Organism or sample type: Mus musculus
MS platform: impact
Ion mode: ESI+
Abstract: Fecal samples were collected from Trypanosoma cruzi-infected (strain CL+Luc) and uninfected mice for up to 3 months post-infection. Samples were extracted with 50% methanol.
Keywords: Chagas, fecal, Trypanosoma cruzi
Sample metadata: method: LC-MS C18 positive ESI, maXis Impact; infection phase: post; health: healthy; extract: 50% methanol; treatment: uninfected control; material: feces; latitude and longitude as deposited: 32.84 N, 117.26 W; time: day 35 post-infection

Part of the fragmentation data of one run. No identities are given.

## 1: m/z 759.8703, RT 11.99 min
strong (>30%): 117.095 226.957 380.247 402.261 409.267 431.281 447.294 460.304 467.310 489.326 496.332 496.830 518.339 547.362 723.478 737.504 740.173 740.511

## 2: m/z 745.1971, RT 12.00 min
strong (>30%): 725.499 725.831 726.166
medium (5-30%): 117.094 409.269 438.288 447.294 467.308 496.331 525.354 554.375 679.464 703.715 726.502 726.836 737.489 741.504 743.252

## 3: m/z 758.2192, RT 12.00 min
strong (>30%): 117.094 402.261 409.268 431.281 438.290 447.294 460.306 467.309 467.818 489.320 489.824 496.330 505.332 518.347 723.479 738.502 755.176 756.489

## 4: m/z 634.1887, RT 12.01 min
strong (>30%): 226.954 380.252 409.271 438.288 447.304 460.302 490.311 496.332 525.353 548.358 554.372 555.358 631.403 632.416
medium (5-30%): 431.281 576.387 584.396 621.413

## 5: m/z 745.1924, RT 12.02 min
strong (>30%): 725.498 725.833 726.168
medium (5-30%): 117.096 157.108 186.126 380.245 409.268 438.288 438.791 467.311 496.331 525.353 554.371 679.458 703.721 726.500 737.502

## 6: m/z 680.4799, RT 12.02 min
strong (>30%): 676.962 677.213 677.415 677.457 677.713 677.953 678.204 678.423
medium (5-30%): 99.084 410.261 446.293 468.301 468.800 482.316 512.330 584.387 678.705 678.960

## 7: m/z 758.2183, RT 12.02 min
strong (>30%): 117.096 402.260 431.281 460.305 467.311 467.814 489.321 491.320 496.332 505.332 518.350 525.356 547.360 679.465 723.487 737.495 754.516 756.498

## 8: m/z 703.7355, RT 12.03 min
strong (>30%): 117.096 226.953 380.258 409.268 432.271 438.288 446.292 460.291 497.320 525.355 525.858 554.381 665.433 681.467 692.470 692.715 701.813 702.146

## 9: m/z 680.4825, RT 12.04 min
strong (>30%): 490.322 676.969 677.215 677.420 677.466 677.704 677.966 678.205 678.414 678.709 678.958
medium (5-30%): 446.287 526.345 526.839 562.375 577.378 665.950 671.449

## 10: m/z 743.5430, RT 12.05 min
strong (>30%): 409.269 438.293 447.292 467.311 496.331 525.354 725.495 725.830 737.503 740.000 740.170 740.242 740.501 740.842
medium (5-30%): 496.830 505.335 554.374 740.753

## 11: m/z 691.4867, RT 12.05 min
strong (>30%): 226.955 447.291 467.309 489.328 497.324 504.843 659.440 670.952 671.212 671.449 688.469 689.490
medium (5-30%): 117.095 351.226 424.781 540.353 555.367 585.372

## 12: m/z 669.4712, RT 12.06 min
strong (>30%): 665.957 666.208 666.457 666.708 666.952 667.199 667.451
medium (5-30%): 158.969 226.954 388.247 439.284 634.180 656.196 656.443 667.118 667.646 667.695 667.955

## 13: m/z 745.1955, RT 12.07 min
strong (>30%): 117.096 380.249 389.250 409.267 438.289 438.794 447.293 467.314 496.333 496.833 525.354 554.373 621.418 679.461 725.503 725.833 726.167 737.499

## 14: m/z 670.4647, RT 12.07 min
strong (>30%): 226.956 656.444 666.956 667.200 667.445 667.699
medium (5-30%): 439.285 446.285 475.306 482.315 533.360 547.865 554.366 562.369 634.173 655.940 656.188 666.706

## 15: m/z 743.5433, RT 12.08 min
strong (>30%): 117.096 380.246 409.270 438.294 438.792 447.296 467.312 496.331 505.337 525.353 563.378 679.454 725.499 725.835 737.502 740.245 740.501 740.753

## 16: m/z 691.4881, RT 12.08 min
strong (>30%): 117.096 226.954 670.694 670.952 671.445 689.444
medium (5-30%): 177.116 373.247 395.252 402.262 467.313 504.329 505.323 518.340 525.356 664.443 671.201 688.955

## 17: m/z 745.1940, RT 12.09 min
strong (>30%): 117.096 380.248 389.252 409.269 409.769 438.292 447.293 467.313 467.813 496.332 496.835 525.355 525.855 554.373 679.462 725.496 725.832 737.504

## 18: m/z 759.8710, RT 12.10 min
strong (>30%): 175.137 380.249 389.253 402.263 409.268 431.282 433.279 438.292 438.793 447.294 460.302 467.313 489.326 489.821 496.332 505.339 518.349 547.367

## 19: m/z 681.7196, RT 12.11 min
strong (>30%): 681.709
weak (<5%): 373.238 395.257 409.265 417.271 424.276 446.289 467.314 511.339 512.333 555.354 591.897 665.959 666.208 666.452 666.716 678.461 679.459

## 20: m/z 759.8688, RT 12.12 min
strong (>30%): 759.858
weak (<5%): 117.096 373.240 402.264 409.271 431.283 433.277 438.793 447.294 460.305 467.312 489.324 496.332 496.833 518.347 554.372 665.445 737.509

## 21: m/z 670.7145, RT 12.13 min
strong (>30%): 89.066 446.286 453.294 468.304 482.826 504.333 533.353 540.360 555.375 562.879 591.394 634.432 635.437 656.455 666.967 667.204 667.437 667.705

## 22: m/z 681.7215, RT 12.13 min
strong (>30%): 226.955 417.264 424.271 439.283 460.305 496.340 497.335 512.336 518.348 533.349 534.345 540.358 577.387 583.399 644.930 666.460 678.455 679.455

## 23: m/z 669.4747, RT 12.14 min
strong (>30%): 665.957 666.210 666.459 666.709
medium (5-30%): 158.969 226.953 410.256 417.264 439.277 446.792 453.299 511.333 633.931 634.434 666.956 667.104 667.206 667.445

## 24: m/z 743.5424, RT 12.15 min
strong (>30%): 117.096 175.137 380.250 389.253 409.271 438.290 447.296 467.312 467.814 496.330 505.335 525.354 554.371 621.417 679.461 737.508 740.246 740.501

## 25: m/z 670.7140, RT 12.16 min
strong (>30%): 115.080 133.091 226.955 403.253 424.277 438.286 439.281 453.296 453.798 467.306 504.331 511.340 526.346 584.391 599.395 634.183 642.424 667.450

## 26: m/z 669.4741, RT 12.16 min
strong (>30%): 665.958 666.207 666.459 666.710
medium (5-30%): 158.967 226.956 381.237 475.310 496.826 511.337 519.337 526.335 533.354 562.372 613.404 666.953 667.206 667.445

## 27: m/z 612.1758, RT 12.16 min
strong (>30%): 108.089 200.955 216.926 226.957 373.237 380.258 409.265 417.268 438.298 446.284 447.294 449.272 475.315 504.324 525.355 554.369 562.376

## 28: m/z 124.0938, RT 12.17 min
strong (>30%): 122.101 124.092
medium (5-30%): 79.059 83.066 106.070 107.069 121.093
weak (<5%): 66.041 77.045 84.067 108.071 109.080 120.085

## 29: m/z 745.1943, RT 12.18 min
strong (>30%): 117.095 380.249 389.253 409.270 438.290 438.793 447.295 467.312 467.813 496.333 496.834 505.337 525.353 525.856 554.376 621.418 679.461 737.502

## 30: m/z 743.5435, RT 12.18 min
strong (>30%): 380.249 409.271 438.290 438.792 447.294 467.312 467.816 496.331 496.833 505.337 525.355 554.371 621.417 679.459 737.503 739.994 740.248 740.496

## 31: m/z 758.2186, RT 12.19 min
strong (>30%): 117.097 226.955 380.249 402.264 409.271 438.290 447.297 460.304 467.314 467.810 489.325 496.325 518.344 621.422 737.503 740.252 754.509 756.497

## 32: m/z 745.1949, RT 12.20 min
strong (>30%): 380.249 389.255 409.271 438.291 438.791 447.295 467.312 467.814 496.331 496.836 505.335 525.352 525.855 554.372 563.380 621.418 679.462 737.506

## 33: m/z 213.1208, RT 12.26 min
strong (>30%): 146.088 172.095 173.099 198.092
medium (5-30%): 132.073

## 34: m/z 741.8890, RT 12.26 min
strong (>30%): 117.097 157.128 175.137 233.176 389.257 409.270 429.283 438.291 447.297 467.313 467.810 496.330 496.832 505.342 525.354 563.380 621.422 679.462
